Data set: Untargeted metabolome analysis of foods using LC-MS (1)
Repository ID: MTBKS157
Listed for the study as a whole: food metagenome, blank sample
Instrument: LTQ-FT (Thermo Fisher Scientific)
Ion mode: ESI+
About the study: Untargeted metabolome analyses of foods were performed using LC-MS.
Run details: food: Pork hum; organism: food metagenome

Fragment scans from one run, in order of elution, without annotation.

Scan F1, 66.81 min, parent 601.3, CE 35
Mz = { 227.0, 295.4, 309.2, 333.5, 398.4, 447.5, 485.3, 520.7, 532.1, 562.2, 566.5, 584.7, 585.7, 591.2 };
ab = { 999, 89, 66, 60, 94, 79, 180, 156, 76, 109, 72, 415, 130, 306 };

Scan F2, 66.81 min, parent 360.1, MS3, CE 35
Mz = { 114.9, 121.3, 134.2, 135.1, 149.1, 150.1, 175.9, 204.1, 213.9, 242.3, 260.5, 278.3, 341.8, 342.6 };
ab = { 46, 49, 62, 88, 56, 71, 44, 34, 51, 117, 114, 999, 270, 44 };

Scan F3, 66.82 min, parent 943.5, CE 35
Mz = { 423.0, 441.3, 599.5, 603.0, 638.2, 797.2, 908.7 };
ab = { 158, 633, 971, 605, 424, 999, 212 };

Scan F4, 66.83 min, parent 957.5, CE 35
Mz = { 377.1, 421.3, 456.4, 527.7, 569.7, 597.2, 615.0, 794.7, 939.4 };
ab = { 195, 337, 117, 107, 332, 999, 259, 365, 183 };

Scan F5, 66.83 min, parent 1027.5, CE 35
Mz = { 896.3, 913.2 };
ab = { 496, 999 };

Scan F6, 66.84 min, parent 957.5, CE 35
Mz = { 421.2, 439.7, 440.5, 455.1, 551.2, 597.3, 598.4, 633.0, 774.5, 776.5, 778.1, 784.1, 795.1, 856.5 };
ab = { 638, 510, 989, 105, 108, 999, 330, 212, 244, 119, 401, 139, 325, 796 };

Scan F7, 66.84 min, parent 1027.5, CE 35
Mz = { 419.1, 437.2, 679.8, 897.4, 930.9, 954.9, 1010.2 };
ab = { 289, 541, 876, 232, 936, 999, 585 };

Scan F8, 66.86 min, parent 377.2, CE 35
Mz = { 295.2, 359.2 };
ab = { 29, 999 };

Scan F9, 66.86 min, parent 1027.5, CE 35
Mz = { 285.0, 543.6, 636.0, 711.5, 945.5, 1009.4 };
ab = { 393, 590, 241, 318, 171, 999 };

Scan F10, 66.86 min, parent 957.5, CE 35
Mz = { 282.0, 320.7, 422.5, 439.3, 440.4, 456.9, 598.1, 601.5, 614.6, 615.2, 616.2, 795.4, 796.4, 904.9 };
ab = { 58, 73, 149, 138, 84, 323, 999, 118, 172, 132, 270, 87, 442, 73 };

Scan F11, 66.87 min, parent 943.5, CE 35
Mz = { 292.7, 431.0, 600.3, 618.9, 672.7, 716.5, 798.4, 832.1, 926.1, 930.7 };
ab = { 49, 34, 64, 98, 94, 44, 132, 91, 90, 999 };

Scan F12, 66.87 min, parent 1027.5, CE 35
Mz = { 546.3, 687.9, 714.3, 786.8, 790.0, 840.3, 924.4 };
ab = { 142, 159, 94, 204, 999, 169, 104 };
